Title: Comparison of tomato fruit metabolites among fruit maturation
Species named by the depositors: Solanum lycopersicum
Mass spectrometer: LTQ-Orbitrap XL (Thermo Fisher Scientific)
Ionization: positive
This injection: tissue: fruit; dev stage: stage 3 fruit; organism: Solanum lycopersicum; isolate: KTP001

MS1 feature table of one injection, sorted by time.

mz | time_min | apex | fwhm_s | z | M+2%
329.006 | 0.74 | 7.9e4 | 5 | - | -
346.956 | 0.74 | 7.5e4 | 7 | - | -
140.962 | 0.74 | 7.3e4 | 6 | - | -
198.459 | 0.74 | 7.2e4 | 7 | - | -
131.542 | 0.74 | 7.1e4 | 9 | - | -
199.237 | 0.74 | 5.0e4 | 5 | - | -
199.240 | 0.74 | 4.8e4 | 25 | - | -
190.014 | 0.74 | 4.6e4 | 5 | - | -
199.247 | 0.74 | 4.2e4 | 14 | - | -
190.111 | 0.74 | 3.9e4 | 11 | - | -
578.116 | 0.76 | 1.9e5 | 6 | - | -
327.062 | 0.76 | 1.7e5 | 20 | - | -
190.055 | 0.76 | 1.5e5 | 10 | - | -
190.063 | 0.76 | 1.4e5 | 10 | - | -
234.181 | 0.76 | 1.1e5 | 9 | - | -
198.465 | 0.76 | 9.5e4 | 7 | - | -
190.034 | 0.76 | 9.4e4 | 13 | - | -
577.907 | 0.76 | 8.4e4 | 7 | 3 | -
225.052 | 0.78 | 6.6e4 | 5 | - | -
182.957 | 0.78 | 5.4e4 | 11 | - | -
578.370 | 0.78 | 5.0e4 | 10 | - | -
273.136 | 0.83 | 2.8e5 | 5 | - | -
429.240 | 0.83 | 1.1e5 | 5 | - | -
183.959 | 0.83 | 1.1e5 | 4 | - | -
199.260 | 0.87 | 3.0e5 | 18 | - | -
578.147 | 0.87 | 2.5e5 | 7 | - | -
203.053 | 0.87 | 2.4e5 | 5 | - | -
186.016 | 0.87 | 1.8e5 | 5 | - | -
578.280 | 0.87 | 1.6e5 | 9 | - | -
578.133 | 0.87 | 1.3e5 | 11 | - | -
578.073 | 0.87 | 1.2e5 | 24 | - | -
190.086 | 0.87 | 1.2e5 | 19 | - | -
198.467 | 0.87 | 8.5e4 | 11 | - | -
578.187 | 0.87 | 8.1e4 | 8 | - | -
199.342 | 0.87 | 7.5e4 | 17 | - | -
199.252 | 0.87 | 6.9e4 | 20 | - | -
199.179 | 0.87 | 6.8e4 | 21 | - | -
190.105 | 0.87 | 6.2e4 | 23 | - | -
190.102 | 0.87 | 4.9e4 | 28 | - | -
199.243 | 0.87 | 4.8e4 | 17 | - | -
189.994 | 0.87 | 3.8e4 | 15 | - | -
399.144 | 0.89 | 3.2e5 | 5 | - | -
258.110 | 0.89 | 3.1e5 | 5 | - | -
105.068 | 0.89 | 2.0e5 | 7 | - | -
249.037 | 0.89 | 9.1e4 | 5 | - | -
198.461 | 0.89 | 7.5e4 | 23 | - | -
546.597 | 0.89 | 7.2e4 | 6 | - | -
189.990 | 0.89 | 4.0e4 | 15 | - | -
266.123 | 0.91 | 3.2e5 | 5 | - | -
476.161 | 0.91 | 2.8e5 | 15 | - | -
160.097 | 0.91 | 2.8e5 | 8 | - | -
134.081 | 0.91 | 1.8e5 | 7 | - | -
286.092 | 0.91 | 1.7e5 | 5 | - | -
176.103 | 0.91 | 1.6e5 | 15 | - | -
475.177 | 0.91 | 1.5e5 | 14 | - | -
260.053 | 0.91 | 1.2e5 | 4 | - | -
577.893 | 0.91 | 1.2e5 | 10 | 3 | -
191.103 | 0.91 | 1.1e5 | 12 | - | -
577.995 | 0.91 | 1.1e5 | 12 | - | -
159.076 | 0.91 | 1.0e5 | 11 | - | -
577.921 | 0.91 | 1.0e5 | 9 | 3 | -
147.085 | 0.91 | 9.5e4 | 16 | - | -
457.041 | 0.91 | 9.4e4 | 10 | - | -
680.034 | 0.91 | 8.5e4 | 14 | - | -
201.016 | 0.91 | 6.5e4 | 8 | - | -
793.856 | 0.91 | 5.8e4 | 16 | - | -
199.278 | 0.91 | 5.7e4 | 28 | - | -
190.016 | 0.91 | 5.2e4 | 30 | - | -
140.503 | 0.91 | 4.0e4 | 19 | - | -
175.108 | 0.94 | 3.2e5 | 4 | - | -
124.039 | 0.94 | 3.0e5 | 5 | - | -
131.118 | 0.94 | 2.9e5 | 4 | - | -
170.081 | 0.94 | 2.8e5 | 4 | - | -
162.076 | 0.94 | 2.7e5 | 8 | - | -
119.016 | 0.94 | 2.7e5 | 5 | - | -
346.047 | 0.94 | 2.4e5 | 11 | - | -
256.129 | 0.94 | 2.0e5 | 6 | - | -
460.202 | 0.94 | 1.8e5 | 5 | - | -
289.092 | 0.94 | 1.7e5 | 5 | - | -
190.057 | 0.94 | 1.6e5 | 29 | - | -
190.049 | 0.94 | 1.6e5 | 16 | - | -
144.066 | 0.94 | 1.6e5 | 7 | - | -
190.053 | 0.94 | 1.5e5 | 28 | - | -
190.070 | 0.94 | 1.5e5 | 22 | - | -
190.061 | 0.94 | 1.5e5 | 21 | - | -
190.045 | 0.94 | 1.4e5 | 17 | - | -
190.066 | 0.94 | 1.4e5 | 22 | - | -
101.060 | 0.94 | 1.3e5 | 7 | - | -
578.211 | 0.94 | 1.3e5 | 18 | - | -
157.013 | 0.94 | 1.3e5 | 5 | - | -
190.032 | 0.94 | 1.2e5 | 19 | - | -
184.073 | 0.94 | 1.1e5 | 15 | - | -
190.036 | 0.94 | 1.1e5 | 26 | - | -
351.069 | 0.94 | 9.6e4 | 6 | - | -
386.026 | 0.94 | 9.2e4 | 5 | - | -
190.089 | 0.94 | 9.0e4 | 16 | - | -
241.155 | 0.94 | 8.5e4 | 6 | - | -
301.043 | 0.94 | 8.1e4 | 6 | - | -
131.090 | 0.94 | 7.0e4 | 5 | - | -
190.024 | 0.94 | 6.6e4 | 21 | - | -
797.042 | 0.94 | 6.4e4 | 15 | - | -
199.275 | 0.94 | 5.7e4 | 28 | - | -
144.102 | 0.94 | 5.7e4 | 10 | - | -
198.470 | 0.94 | 5.5e4 | 17 | - | -
130.034 | 0.94 | 4.8e4 | 7 | - | -
190.011 | 0.94 | 4.8e4 | 12 | - | -
190.119 | 0.94 | 4.8e4 | 8 | - | -
190.008 | 0.94 | 4.7e4 | 23 | - | -
118.088 | 0.96 | 3.1e5 | 4 | - | -
258.110 | 0.96 | 1.9e5 | 9 | - | -
361.053 | 0.96 | 1.7e5 | 20 | - | -
118.085 | 0.96 | 1.7e5 | 9 | - | -
190.040 | 0.96 | 1.3e5 | 19 | - | -
190.074 | 0.96 | 1.3e5 | 28 | - | -
118.090 | 0.96 | 1.3e5 | 5 | - | -
122.027 | 0.96 | 1.1e5 | 12 | - | -
118.082 | 0.96 | 9.8e4 | 5 | - | -
159.051 | 0.96 | 9.5e4 | 6 | - | -
130.041 | 0.96 | 7.7e4 | 11 | - | -
190.093 | 0.96 | 7.5e4 | 17 | - | -
190.020 | 0.96 | 7.1e4 | 14 | - | -
424.020 | 0.96 | 6.9e4 | 6 | - | -
190.097 | 0.96 | 6.2e4 | 29 | - | -
140.071 | 0.96 | 6.1e4 | 11 | - | -
658.123 | 0.96 | 5.6e4 | 12 | - | -
312.093 | 0.96 | 5.6e4 | 5 | - | -
158.081 | 0.96 | 4.9e4 | 16 | - | -
123.044 | 0.98 | 1.9e5 | 4 | - | -
577.827 | 0.98 | 1.4e5 | 11 | - | -
190.078 | 0.98 | 1.3e5 | 21 | - | -
374.108 | 0.98 | 1.3e5 | 4 | - | -
138.091 | 0.98 | 1.3e5 | 6 | - | -
190.082 | 0.98 | 1.2e5 | 22 | - | -
119.049 | 0.98 | 1.2e5 | 4 | - | -
577.905 | 0.98 | 1.0e5 | 7 | - | -
131.047 | 0.98 | 9.3e4 | 17 | - | -
578.083 | 0.98 | 9.2e4 | 11 | - | -
190.028 | 0.98 | 8.6e4 | 19 | - | -
577.964 | 0.98 | 8.5e4 | 11 | - | -
578.025 | 0.98 | 8.2e4 | 16 | - | -
498.929 | 1.00 | 2.7e5 | 7 | - | -
327.047 | 1.00 | 2.2e5 | 5 | - | -
230.995 | 1.00 | 1.9e5 | 11 | - | -
104.074 | 1.00 | 1.4e5 | 10 | - | -
230.979 | 1.00 | 9.8e4 | 6 | - | -
164.092 | 1.00 | 6.1e4 | 26 | - | -
841.045 | 1.00 | 5.1e4 | 10 | - | -
256.030 | 1.00 | 5.0e4 | 13 | - | -
198.454 | 1.00 | 4.6e4 | 26 | - | -
407.031 | 1.02 | 1.8e5 | 14 | - | -
690.956 | 1.02 | 1.3e5 | 9 | - | -
577.975 | 1.02 | 1.0e5 | 11 | - | -
148.063 | 1.02 | 1.0e5 | 12 | - | -
578.054 | 1.02 | 1.0e5 | 8 | - | -
307.042 | 1.02 | 9.3e4 | 18 | - | -
557.120 | 1.02 | 9.2e4 | 14 | - | -
131.034 | 1.02 | 4.8e4 | 9 | - | -
276.119 | 1.04 | 1.4e5 | 14 | - | -
199.256 | 1.04 | 8.5e4 | 15 | - | -
578.127 | 1.04 | 8.3e4 | 8 | - | -
332.074 | 1.04 | 6.7e4 | 8 | - | -
477.164 | 1.04 | 5.9e4 | 6 | - | -
500.927 | 1.04 | 4.6e4 | 7 | - | -
230.986 | 1.06 | 1.3e5 | 6 | - | -
603.072 | 1.06 | 5.5e4 | 13 | - | -
122.537 | 1.06 | 4.5e4 | 15 | - | -
314.108 | 1.06 | 4.1e4 | 13 | - | -
284.018 | 1.06 | 3.9e4 | 24 | - | -
327.052 | 1.07 | 1.9e5 | 12 | - | -
312.165 | 1.07 | 6.8e4 | 7 | - | -
214.011 | 1.07 | 5.1e4 | 6 | - | -
395.067 | 1.09 | 2.7e5 | 15 | - | -
474.218 | 1.09 | 2.0e5 | 10 | - | -
575.130 | 1.09 | 1.1e5 | 11 | - | -
578.306 | 1.09 | 7.0e4 | 8 | - | -
589.090 | 1.09 | 4.4e4 | 14 | - | -
723.197 | 1.09 | 3.8e4 | 8 | - | -
199.101 | 1.09 | 3.7e4 | 15 | - | -
365.105 | 1.09 | 3.7e4 | 10 | - | -
176.092 | 1.11 | 1.5e5 | 15 | - | -
619.044 | 1.11 | 8.6e4 | 13 | - | -
397.065 | 1.11 | 7.4e4 | 9 | - | -
578.390 | 1.11 | 6.8e4 | 7 | - | -
304.150 | 1.11 | 5.1e4 | 10 | - | -
259.081 | 1.11 | 4.7e4 | 14 | - | -
578.502 | 1.11 | 4.2e4 | 8 | - | -
307.102 | 1.11 | 3.6e4 | 12 | - | -
326.116 | 1.13 | 5.4e4 | 23 | - | -
311.001 | 1.13 | 5.0e4 | 16 | - | -
181.090 | 1.13 | 3.9e4 | 14 | - | -
607.081 | 1.13 | 3.7e4 | 11 | - | -
552.177 | 1.13 | 3.5e4 | 15 | - | -
302.039 | 1.15 | 4.8e4 | 14 | - | -
343.124 | 1.17 | 1.6e5 | 21 | - | -
226.011 | 1.17 | 9.5e4 | 10 | - | -
337.062 | 1.17 | 5.6e4 | 13 | - | -
578.405 | 1.17 | 4.7e4 | 7 | - | -
611.287 | 1.17 | 4.1e4 | 16 | - | -
369.011 | 1.17 | 3.8e4 | 6 | - | -
349.025 | 1.17 | 3.5e4 | 8 | - | -
